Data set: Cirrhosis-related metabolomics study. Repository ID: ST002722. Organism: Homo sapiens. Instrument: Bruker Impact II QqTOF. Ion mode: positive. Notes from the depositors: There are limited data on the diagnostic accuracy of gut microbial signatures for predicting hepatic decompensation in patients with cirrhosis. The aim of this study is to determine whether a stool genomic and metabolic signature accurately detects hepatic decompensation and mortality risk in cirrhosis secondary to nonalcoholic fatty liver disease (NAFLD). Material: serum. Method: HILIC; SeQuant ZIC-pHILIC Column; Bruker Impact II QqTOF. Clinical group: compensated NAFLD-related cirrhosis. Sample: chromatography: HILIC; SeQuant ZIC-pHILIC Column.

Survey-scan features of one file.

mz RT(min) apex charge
172.995 25.98 5.7e2 -
132.107 25.98 5.5e2 -
311.208 26.01 1.4e3 -
329.218 26.03 7.4e2 -
128.075 26.07 6.1e2 -
73.068 26.07 4.9e2 -
221.093 26.09 4.9e2 -
159.056 26.12 7.5e2 -
125.076 26.13 6.8e2 -
163.024 26.13 6.7e2 -
104.997 26.13 8.3e2 -
132.107 26.14 4.5e2 -
221.092 26.17 6.3e2 -
305.974 26.17 5.2e2 -
130.092 26.17 4.0e2 -
141.044 26.19 6.5e2 -
201.067 26.20 4.9e2 -
217.044 26.20 4.6e2 -
173.990 26.22 7.6e2 -
203.082 26.25 6.3e2 -
147.118 26.26 4.6e2 -
175.033 26.28 6.4e2 -
217.043 26.29 5.8e2 -
311.205 26.29 9.7e2 -
163.024 26.29 6.3e2 -
162.038 26.29 4.5e2 -
159.056 26.30 6.5e2 -
221.094 26.30 6.4e2 -
141.044 26.31 5.2e2 -
201.067 26.32 4.7e2 -
177.013 26.34 5.3e2 -
128.076 26.34 6.3e2 -
329.218 26.34 5.6e2 -
159.056 26.38 7.6e2 -
163.023 26.38 4.7e2 -
305.974 26.41 5.2e2 -
159.002 26.43 5.3e2 -
82.030 26.43 7.8e2 -
329.219 26.44 7.3e2 -
73.069 26.44 4.0e2 -
128.075 26.45 6.7e2 -
125.076 26.46 4.5e2 -
163.024 26.47 5.7e2 -
175.033 26.48 5.8e2 -
172.995 26.48 4.3e2 -
329.218 26.50 4.3e2 -
81.035 26.52 7.3e2 -
173.990 26.53 5.9e2 -
217.044 26.55 6.2e2 -
73.069 26.55 4.9e2 -
221.093 26.55 7.4e2 -
163.023 26.56 5.9e2 -
203.082 26.57 7.9e2 -
141.045 26.58 7.0e2 -
173.991 26.63 5.5e2 -
128.075 26.63 6.0e2 -
175.034 26.64 5.3e2 -
159.002 26.68 7.3e2 -
141.045 26.68 4.1e2 -
217.046 26.70 5.5e2 -
128.076 26.72 6.2e2 -
141.044 26.73 5.3e2 -
315.238 26.74 1.4e3 -
73.068 26.75 8.1e2 -
163.025 26.78 6.0e2 -
132.107 26.78 4.9e2 -
221.093 26.81 6.6e2 -
201.067 26.81 6.1e2 -
329.218 26.83 7.5e2 -
104.997 26.86 7.5e2 -
159.002 26.86 6.8e2 -
173.990 26.86 5.9e2 -
125.076 26.87 6.7e2 -
172.995 26.87 5.0e2 -
305.973 26.90 5.8e2 -
175.034 26.90 4.1e2 -
159.055 26.91 7.8e2 -
163.025 26.91 7.8e2 -
73.068 26.91 4.3e2 -
159.003 26.92 5.9e2 -
81.035 26.92 5.8e2 -
175.034 26.96 5.1e2 -
203.082 26.97 8.0e2 -
201.066 26.98 5.1e2 -
128.075 26.99 5.3e2 -
221.095 27.00 6.6e2 -
217.044 27.01 7.0e2 -
163.025 27.01 5.1e2 -
141.045 27.03 6.8e2 -
81.035 27.03 5.5e2 -
82.030 27.04 8.3e2 -
203.082 27.05 8.1e2 -
221.093 27.06 7.2e2 -
175.033 27.06 6.1e2 -
132.107 27.06 4.5e2 -
163.023 27.07 7.1e2 -
73.068 27.08 4.7e2 -
126.059 27.09 5.3e2 -
315.236 27.09 8.9e2 -
217.044 27.12 6.5e2 -
128.076 27.16 6.3e2 -
177.012 27.19 5.7e2 -
104.997 27.20 6.8e2 -
73.069 27.21 4.4e2 -
143.060 27.22 9.8e2 -
175.033 27.23 7.3e2 -
82.030 27.28 9.0e2 -
141.045 27.28 5.2e2 -
201.066 27.30 5.9e2 -
81.035 27.32 8.8e2 -
221.095 27.32 5.8e2 -
459.256 27.34 5.0e2 -
393.248 27.36 6.7e2 -
104.997 27.36 5.9e2 -
131.123 27.37 4.9e2 -
73.068 27.38 8.4e2 -
159.056 27.38 7.5e2 -
255.201 27.43 4.6e2 -
172.139 27.45 1.3e3 -
325.316 27.45 1.2e3 -
663.462 27.45 6.2e2 -
193.165 27.45 6.1e2 -
244.195 27.45 5.9e2 -
681.492 27.46 9.1e2 -
313.151 27.46 8.6e2 -
194.122 27.46 6.5e2 -
109.106 27.46 6.5e2 -
229.186 27.46 6.0e2 -
241.222 27.46 5.6e2 -
149.065 27.46 5.2e2 -
91.058 27.46 4.9e2 -
123.122 27.48 7.8e2 -
95.089 27.48 6.9e2 -
155.112 27.49 8.0e2 -
226.187 27.49 5.3e2 -
327.015 27.51 8.0e2 -
222.153 27.51 6.0e2 -
459.257 27.54 5.1e2 -
73.068 27.54 7.2e2 -
437.273 27.57 7.3e2 -
125.076 27.57 6.1e2 -
147.119 27.57 5.9e2 -
81.035 27.57 5.2e2 -
417.248 27.57 4.9e2 -
283.233 27.58 6.0e2 -
476.284 27.59 5.2e2 -
169.091 27.59 4.3e2 -
91.058 27.60 6.0e2 -
161.102 27.60 4.4e2 -
193.165 27.61 6.3e2 -
454.300 27.62 6.4e2 -
111.121 27.62 5.7e2 -
338.348 27.62 1.3e3 -
205.092 27.63 6.7e2 -
286.245 27.63 4.4e2 -
244.197 27.64 6.4e2 -
312.305 27.64 4.8e2 -
297.249 27.65 7.4e2 -
107.971 27.67 1.0e3 -
95.089 27.67 5.4e2 -
314.275 27.67 4.7e2 -
315.237 27.67 6.2e2 -
277.186 27.67 3.8e2 -
211.175 27.67 1.1e3 -
109.106 27.67 8.1e2 -
183.144 27.67 5.1e2 -
200.171 27.69 1.4e3 -
294.957 27.69 4.4e2 -
177.060 27.70 8.7e2 -
311.207 27.70 7.3e2 -
251.207 27.70 5.4e2 -
496.349 27.70 4.9e2 -
149.029 27.70 1.4e3 -
415.219 27.70 7.6e2 -
114.097 27.73 4.7e2 -
432.243 27.73 5.3e2 -
241.223 27.74 5.5e2 -
131.123 27.75 5.0e2 -
329.012 27.76 6.8e2 -
269.217 27.76 6.1e2 -
73.068 27.77 8.4e2 -
183.144 27.77 5.8e2 -
433.245 27.78 5.6e2 -
283.233 27.78 5.4e2 -
123.122 27.78 6.3e2 -
199.175 27.78 4.5e2 -
222.152 27.79 5.8e2 -
171.107 27.79 4.2e2 -
205.092 27.81 1.0e3 -
111.121 27.81 5.7e2 -
244.197 27.82 6.8e2 -
221.123 27.82 4.6e2 -
161.101 27.83 5.4e2 -
214.185 27.83 5.1e2 -
155.980 27.83 5.1e2 -
125.076 27.83 4.2e2 -
193.166 27.84 5.7e2 -
191.171 27.87 5.7e2 -
294.960 27.87 5.6e2 -
311.265 27.87 5.2e2 -
